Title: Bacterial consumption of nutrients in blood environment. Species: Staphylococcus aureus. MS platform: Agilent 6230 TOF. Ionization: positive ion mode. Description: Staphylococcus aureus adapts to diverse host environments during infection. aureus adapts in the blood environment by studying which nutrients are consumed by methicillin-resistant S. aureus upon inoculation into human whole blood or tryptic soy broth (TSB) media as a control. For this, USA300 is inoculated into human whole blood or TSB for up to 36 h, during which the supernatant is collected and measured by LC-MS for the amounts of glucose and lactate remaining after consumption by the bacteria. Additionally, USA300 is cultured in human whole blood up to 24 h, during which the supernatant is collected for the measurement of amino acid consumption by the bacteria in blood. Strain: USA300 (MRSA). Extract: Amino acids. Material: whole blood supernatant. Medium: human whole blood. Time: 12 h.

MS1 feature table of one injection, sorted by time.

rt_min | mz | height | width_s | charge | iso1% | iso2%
2.61 | 284.297 | 1.5e4 | 92 | - | - | -
2.61 | 70.065 | 8.5e3 | 92 | - | - | -
2.61 | 539.338 | 8.1e3 | 27 | - | - | -
2.61 | 259.187 | 7.4e3 | 13 | - | - | -
2.61 | 524.281 | 7.0e3 | 8 | - | - | -
2.61 | 270.109 | 6.8e3 | 14 | - | - | -
2.62 | 588.478 | 2.7e4 | 89 | - | - | -
2.62 | 262.184 | 2.6e4 | 607 | - | - | -
2.62 | 230.117 | 1.7e4 | 11 | - | - | -
2.62 | 202.087 | 1.5e4 | 10 | - | - | -
2.62 | 280.265 | 1.2e4 | 101 | - | - | -
2.62 | 625.212 | 7.0e3 | 14 | - | - | -
2.62 | 450.318 | 6.5e3 | 13 | - | - | -
2.64 | 200.101 | 2.6e4 | 10 | - | - | -
2.64 | 226.121 | 2.1e4 | 11 | - | - | -
2.64 | 340.345 | 1.0e4 | 92 | - | - | -
2.64 | 450.416 | 9.5e3 | 27 | - | - | -
2.64 | 176.143 | 8.9e3 | 127 | - | - | -
2.64 | 488.358 | 8.3e3 | 42 | - | - | -
2.64 | 339.202 | 7.7e3 | 14 | - | - | -
2.66 | 228.200 | 2.0e4 | 105 | - | - | -
2.66 | 229.123 | 1.1e4 | 8 | - | - | -
2.67 | 624.344 | 1.3e4 | 178 | - | - | -
2.67 | 295.212 | 9.3e3 | 26 | - | - | -
2.67 | 400.139 | 8.5e3 | 26 | - | - | -
2.67 | 408.360 | 8.4e3 | 9 | - | - | -
2.69 | 137.056 | 2.9e4 | 5 | - | - | -
2.69 | 356.328 | 2.0e4 | 6 | - | - | -
2.69 | 476.317 | 9.2e3 | 13 | - | - | -
2.69 | 501.368 | 7.6e3 | 8 | - | - | -
2.71 | 300.268 | 3.4e4 | 9 | 1 | 23 | -
2.71 | 74.060 | 3.0e4 | 89 | - | - | -
2.71 | 120.047 | 1.2e4 | 5 | - | - | -
2.71 | 245.120 | 9.6e3 | 10 | - | - | -
2.71 | 369.251 | 8.8e3 | 46 | - | - | -
2.72 | 224.001 | 2.8e4 | 12 | - | - | -
2.72 | 186.063 | 1.6e4 | 8 | - | - | -
2.72 | 195.121 | 9.0e3 | 9 | - | - | -
2.74 | 376.056 | 1.8e4 | 7 | - | - | -
2.74 | 398.038 | 1.8e4 | 8 | - | - | -
2.74 | 189.034 | 1.6e4 | 12 | - | - | -
2.74 | 523.052 | 1.6e4 | 7 | - | - | -
2.74 | 273.022 | 1.3e4 | 10 | - | - | -
2.74 | 501.071 | 1.0e4 | 5 | - | - | -
2.74 | 143.050 | 9.4e3 | 8 | - | - | -
2.74 | 253.038 | 9.3e3 | 7 | - | - | -
2.74 | 245.984 | 9.2e3 | 10 | - | - | -
2.74 | 773.082 | 8.9e3 | 5 | - | - | -
2.74 | 381.205 | 7.9e3 | 6 | - | - | -
2.76 | 466.335 | 3.6e4 | 12 | 1 | 31 | -
2.76 | 148.005 | 3.0e4 | 12 | - | - | -
2.76 | 538.541 | 1.6e4 | 65 | - | - | -
2.76 | 163.979 | 1.2e4 | 11 | - | - | -
2.76 | 371.000 | 1.2e4 | 10 | - | - | -
2.76 | 468.382 | 9.9e3 | 8 | - | - | -
2.76 | 225.099 | 8.6e3 | 11 | - | - | -
2.76 | 179.159 | 8.2e3 | 18 | - | - | -
2.76 | 496.014 | 7.9e3 | 9 | - | - | -
2.76 | 194.053 | 6.4e3 | 9 | - | - | -
2.77 | 392.981 | 1.1e4 | 11 | - | - | -
2.77 | 750.302 | 7.0e3 | 150 | - | - | -
2.79 | 206.051 | 2.6e4 | 37 | - | - | -
2.79 | 455.300 | 1.5e4 | 16 | - | - | -
2.79 | 408.353 | 9.6e3 | 15 | - | - | -
2.81 | 464.322 | 2.2e4 | 9 | - | - | -
2.81 | 85.080 | 1.5e4 | 181 | - | - | -
2.81 | 365.943 | 1.2e4 | 17 | - | - | -
2.82 | 488.352 | 7.8e3 | 13 | - | - | -
2.82 | 293.181 | 7.0e3 | 59 | - | - | -
2.82 | 270.111 | 6.5e3 | 36 | - | - | -
2.84 | 438.381 | 2.8e4 | 193 | - | - | -
2.84 | 365.168 | 1.5e4 | 12 | - | - | -
2.84 | 476.303 | 1.3e4 | 8 | - | - | -
2.84 | 200.071 | 8.9e3 | 34 | - | - | -
2.84 | 441.232 | 7.6e3 | 18 | - | - | -
2.84 | 660.314 | 6.8e3 | 86 | - | - | -
2.86 | 144.049 | 3.3e4 | 12 | - | - | -
2.86 | 538.343 | 2.2e4 | 40 | - | - | -
2.86 | 388.259 | 1.8e4 | 13 | - | - | -
2.86 | 483.308 | 1.4e4 | 8 | - | - | -
2.86 | 213.129 | 9.7e3 | 10 | - | - | -
2.87 | 349.181 | 2.6e4 | 6 | - | - | -
2.87 | 344.232 | 2.0e4 | 40 | - | - | -
2.87 | 393.215 | 1.7e4 | 14 | - | - | -
2.87 | 737.546 | 1.7e4 | 128 | - | - | -
2.87 | 305.167 | 1.4e4 | 6 | - | - | -
2.87 | 173.124 | 1.0e4 | 25 | - | - | -
2.87 | 413.325 | 9.5e3 | 9 | - | - | -
2.87 | 528.414 | 9.3e3 | 166 | - | - | -
2.87 | 503.316 | 8.6e3 | 9 | - | - | -
2.87 | 462.302 | 7.6e3 | 34 | - | - | -
2.87 | 190.093 | 7.5e3 | 11 | - | - | -
2.87 | 246.222 | 7.3e3 | 5 | - | - | -
2.87 | 582.414 | 6.6e3 | 8 | - | - | -
2.89 | 149.117 | 1.1e4 | 31 | - | - | -
2.89 | 115.088 | 1.0e4 | 77 | - | - | -
2.89 | 144.112 | 9.0e3 | 12 | - | - | -
2.89 | 439.383 | 8.0e3 | 61 | - | - | -
2.91 | 246.127 | 7.5e3 | 12 | - | - | -
2.92 | 663.457 | 1.8e4 | 209 | 1 | 50 | -
2.92 | 229.128 | 1.0e4 | 18 | - | - | -
2.92 | 518.349 | 9.4e3 | 16 | - | - | -
2.92 | 528.310 | 8.2e3 | 11 | - | - | -
2.94 | 380.260 | 3.5e4 | 15 | - | - | -
2.94 | 297.290 | 1.0e4 | 87 | - | - | -
2.94 | 244.194 | 8.4e3 | 38 | - | - | -
2.96 | 736.543 | 3.2e4 | 127 | - | - | -
2.96 | 526.291 | 2.6e4 | 9 | 1 | 34 | -
2.96 | 230.119 | 1.3e4 | 10 | - | - | -
2.96 | 611.630 | 8.6e3 | 110 | - | - | -
2.96 | 165.145 | 8.3e3 | 22 | - | - | -
2.97 | 533.400 | 1.8e4 | 143 | - | - | -
2.97 | 501.199 | 1.6e4 | 16 | - | - | -
2.97 | 517.370 | 9.2e3 | 150 | - | - | -
2.97 | 539.349 | 9.0e3 | 33 | - | - | -
2.97 | 518.340 | 9.0e3 | 10 | - | - | -
2.97 | 193.153 | 7.1e3 | 6 | - | - | -
2.99 | 504.313 | 2.7e4 | 12 | - | - | -
2.99 | 524.278 | 1.3e4 | 10 | - | - | -
2.99 | 523.187 | 9.7e3 | 15 | - | - | -
2.99 | 295.210 | 9.3e3 | 10 | - | - | -
2.99 | 230.181 | 7.8e3 | 12 | - | - | -
2.99 | 339.202 | 7.1e3 | 6 | - | - | -
2.99 | 563.237 | 6.6e3 | 11 | - | - | -
3.00 | 259.220 | 2.4e4 | 10 | - | - | -
3.00 | 540.324 | 1.3e4 | 141 | - | - | -
3.00 | 505.324 | 8.8e3 | 15 | - | - | -
3.00 | 355.227 | 6.7e3 | 36 | - | - | -
3.02 | 207.115 | 3.0e4 | 11 | - | - | -
3.02 | 548.263 | 1.1e4 | 12 | - | - | -
3.02 | 666.689 | 8.8e3 | 101 | - | - | -
3.02 | 151.111 | 7.0e3 | 23 | - | - | -
3.02 | 541.314 | 6.8e3 | 53 | - | - | -
3.04 | 538.339 | 2.0e4 | 11 | - | - | -
3.04 | 305.161 | 2.0e4 | 10 | - | - | -
3.04 | 391.212 | 1.5e4 | 20 | - | - | -
3.04 | 295.289 | 1.0e4 | 92 | - | - | -
3.04 | 587.278 | 9.4e3 | 203 | - | - | -
3.04 | 483.400 | 9.1e3 | 4 | - | - | -
3.04 | 838.350 | 8.3e3 | 224 | - | - | -
3.04 | 226.120 | 7.5e3 | 8 | - | - | -
3.05 | 610.627 | 1.9e4 | 116 | - | - | -
3.05 | 336.321 | 1.3e4 | 186 | - | - | -
3.05 | 413.310 | 1.0e4 | 13 | - | - | -
3.05 | 369.245 | 9.7e3 | 5 | - | - | -
3.05 | 542.230 | 7.9e3 | 88 | - | - | -
3.05 | 546.403 | 7.5e3 | 109 | - | - | -
3.05 | 167.097 | 7.0e3 | 17 | - | - | -
3.05 | 452.377 | 6.7e3 | 9 | - | - | -
3.05 | 356.295 | 6.4e3 | 6 | - | - | -
3.07 | 243.116 | 1.7e4 | 5 | - | - | -
3.07 | 377.187 | 1.1e4 | 32 | - | - | -
3.07 | 400.133 | 7.4e3 | 14 | - | - | -
3.09 | 265.098 | 1.1e4 | 8 | - | - | -
3.09 | 450.412 | 9.2e3 | 101 | - | - | -
3.09 | 501.275 | 8.3e3 | 18 | - | - | -
3.09 | 235.150 | 8.0e3 | 15 | - | - | -
3.09 | 206.136 | 7.6e3 | 14 | - | - | -
3.10 | 540.215 | 1.3e4 | 107 | - | - | -
3.10 | 382.275 | 1.2e4 | 21 | - | - | -
3.10 | 439.377 | 8.0e3 | 7 | - | - | -
3.12 | 500.280 | 2.3e4 | 12 | - | - | -
3.12 | 237.092 | 1.9e4 | 22 | - | - | -
3.12 | 468.390 | 9.6e3 | 23 | - | - | -
3.12 | 365.110 | 9.6e3 | 15 | - | - | -
3.12 | 379.128 | 7.9e3 | 6 | - | - | -
3.12 | 455.123 | 7.8e3 | 12 | - | - | -
3.12 | 144.119 | 7.7e3 | 20 | - | - | -
3.12 | 125.086 | 7.1e3 | 11 | - | - | -
3.12 | 355.224 | 6.9e3 | 49 | - | - | -
3.14 | 538.364 | 1.8e4 | 7 | - | - | -
3.14 | 151.095 | 8.7e3 | 15 | - | - | -
3.14 | 296.144 | 8.3e3 | 33 | - | - | -
3.14 | 174.146 | 8.0e3 | 36 | - | - | -
3.14 | 356.288 | 6.8e3 | 6 | - | - | -
3.15 | 476.292 | 2.3e4 | 6 | 1 | 35 | -
3.15 | 369.263 | 9.7e3 | 6 | - | - | -
3.15 | 339.207 | 8.4e3 | 26 | - | - | -
3.17 | 499.085 | 1.4e4 | 13 | - | - | -
3.17 | 401.341 | 1.3e4 | 17 | - | - | -
3.17 | 289.148 | 1.0e4 | 8 | - | - | -
3.17 | 427.216 | 7.3e3 | 59 | - | - | -
3.19 | 256.271 | 1.2e4 | 39 | - | - | -
3.19 | 450.331 | 8.0e3 | 28 | - | - | -
3.19 | 293.176 | 7.3e3 | 11 | - | - | -
3.19 | 502.378 | 7.0e3 | 62 | - | - | -
3.20 | 432.286 | 1.5e4 | 15 | - | - | -
3.20 | 178.058 | 1.4e4 | 28 | - | - | -
3.20 | 437.245 | 1.4e4 | 13 | - | - | -
3.20 | 259.111 | 1.3e4 | 17 | - | - | -
3.20 | 596.275 | 8.3e3 | 83 | - | - | -
3.20 | 406.386 | 7.4e3 | 36 | - | - | -
3.25 | 90.089 | 1.1e4 | 62 | - | - | -
3.25 | 408.347 | 9.0e3 | 6 | - | - | -
3.25 | 240.928 | 7.7e3 | 63 | - | - | -
3.27 | 518.350 | 9.0e3 | 28 | - | - | -
3.27 | 229.142 | 7.0e3 | 18 | - | - | -
3.29 | 380.340 | 1.8e4 | 178 | - | - | -
3.29 | 369.247 | 1.0e4 | 9 | - | - | -
3.29 | 472.339 | 9.2e3 | 6 | - | - | -
